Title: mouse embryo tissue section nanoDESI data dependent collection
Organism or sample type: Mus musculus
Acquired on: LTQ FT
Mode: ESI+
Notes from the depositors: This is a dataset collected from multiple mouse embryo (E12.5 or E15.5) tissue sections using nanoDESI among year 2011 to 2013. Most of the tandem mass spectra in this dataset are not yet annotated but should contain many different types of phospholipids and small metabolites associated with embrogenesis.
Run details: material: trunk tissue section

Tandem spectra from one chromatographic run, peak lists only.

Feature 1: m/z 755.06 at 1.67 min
m/z 695.4750 | i 100
m/z 696.4501 | i 44
m/z 571.4700 | i 24
m/z 694.8497 | i 21
m/z 572.4240 | i 15

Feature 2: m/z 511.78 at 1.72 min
m/z 379.0239 | i 100
m/z 437.0063 | i 92
m/z 377.1206 | i 82
m/z 484.3383 | i 74
m/z 438.0524 | i 58
m/z 453.3176 | i 57
m/z 394.0348 | i 56
m/z 395.1755 | i 53
m/z 492.7215 | i 44
m/z 450.9291 | i 44
m/z 413.3921 | i 42
m/z 359.3859 | i 32
m/z 377.9897 | i 31
m/z 465.2162 | i 28
m/z 455.4569 | i 25
m/z 449.2943 | i 24
m/z 451.8977 | i 22
m/z 382.8635 | i 19

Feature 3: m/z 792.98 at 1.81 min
m/z 733.3962 | i 100
m/z 667.3989 | i 78
m/z 509.3615 | i 43
m/z 749.4257 | i 39
m/z 748.4922 | i 39
m/z 669.5215 | i 38
m/z 465.3107 | i 35
m/z 668.5698 | i 30
m/z 734.4919 | i 29
m/z 750.6154 | i 27
m/z 732.3231 | i 21
m/z 650.3569 | i 14
m/z 651.5139 | i 14
m/z 536.0240 | i 13
m/z 510.3483 | i 11
m/z 508.4363 | i 11
m/z 609.6129 | i 9
m/z 512.3313 | i 8

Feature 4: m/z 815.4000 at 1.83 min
m/z 771.4379 | i 100
m/z 755.4552 | i 58
m/z 673.5970 | i 34
m/z 756.4590 | i 24
m/z 754.6351 | i 15
m/z 757.5194 | i 7
m/z 560.4711 | i 6
m/z 530.5377 | i 6
m/z 691.7114 | i 5
m/z 772.6211 | i 5
m/z 532.5173 | i 5
m/z 631.2744 | i 4

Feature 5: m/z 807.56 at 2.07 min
m/z 747.4316 | i 100
m/z 748.4716 | i 35
m/z 749.4749 | i 33
m/z 623.4750 | i 25
m/z 625.5609 | i 9
m/z 624.5492 | i 8

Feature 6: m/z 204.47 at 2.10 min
m/z 145.0724 | i 100
m/z 59.9329 | i 16
m/z 145.9603 | i 6
m/z 85.9822 | i 5

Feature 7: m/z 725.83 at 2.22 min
m/z 666.5200 | i 100
m/z 665.3351 | i 37
m/z 600.4233 | i 36
m/z 667.5024 | i 27
m/z 681.5846 | i 13
m/z 601.6499 | i 9
m/z 542.5931 | i 6

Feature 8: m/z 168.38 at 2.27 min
m/z 152.0690 | i 100
m/z 150.9662 | i 97
m/z 153.1189 | i 32
m/z 84.0956 | i 27
m/z 108.9905 | i 20
m/z 124.9104 | i 7
m/z 150.0584 | i 7
m/z 71.8793 | i 6

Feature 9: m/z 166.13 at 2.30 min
m/z 122.0349 | i 100
m/z 100.0949 | i 20
m/z 94.0496 | i 15
m/z 138.0191 | i 13
m/z 109.0194 | i 7
m/z 120.1418 | i 6
m/z 139.1107 | i 5
m/z 123.1072 | i 5
m/z 55.9648 | i 5
m/z 152.1490 | i 4

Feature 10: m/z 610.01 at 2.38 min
m/z 534.9579 | i 100
m/z 493.0894 | i 89
m/z 551.1228 | i 82
m/z 493.9041 | i 67
m/z 532.5424 | i 59
m/z 477.9861 | i 42
m/z 533.5990 | i 39
m/z 536.8038 | i 37
m/z 497.8446 | i 36
m/z 577.3075 | i 36
m/z 535.8851 | i 36
m/z 475.8976 | i 34
m/z 492.0470 | i 33
m/z 496.8316 | i 32
m/z 552.0718 | i 32
m/z 549.3895 | i 32
m/z 446.1313 | i 32
m/z 474.9383 | i 31

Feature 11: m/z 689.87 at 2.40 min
m/z 629.4106 | i 100
m/z 631.4697 | i 47
m/z 630.3873 | i 40
m/z 556.8510 | i 14
m/z 614.7286 | i 11
m/z 555.7668 | i 9
m/z 554.7676 | i 9
m/z 615.8443 | i 8
m/z 628.7301 | i 8
m/z 557.9618 | i 8
m/z 616.9406 | i 7
m/z 572.7975 | i 7
m/z 577.8937 | i 6
m/z 505.2371 | i 6
m/z 561.9292 | i 5
m/z 599.6926 | i 5
m/z 612.7502 | i 5
m/z 506.4272 | i 5

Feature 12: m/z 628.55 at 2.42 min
m/z 569.4145 | i 100
m/z 505.4049 | i 44
m/z 555.0309 | i 43
m/z 495.7474 | i 43
m/z 496.8893 | i 43
m/z 553.9566 | i 38
m/z 570.8535 | i 34
m/z 493.9171 | i 33
m/z 495.0671 | i 30
m/z 511.4558 | i 29
m/z 610.5652 | i 25
m/z 515.5728 | i 22
m/z 480.8232 | i 18
m/z 445.7874 | i 16
m/z 552.8970 | i 15
m/z 341.3454 | i 14
m/z 512.6688 | i 14
m/z 538.8600 | i 14
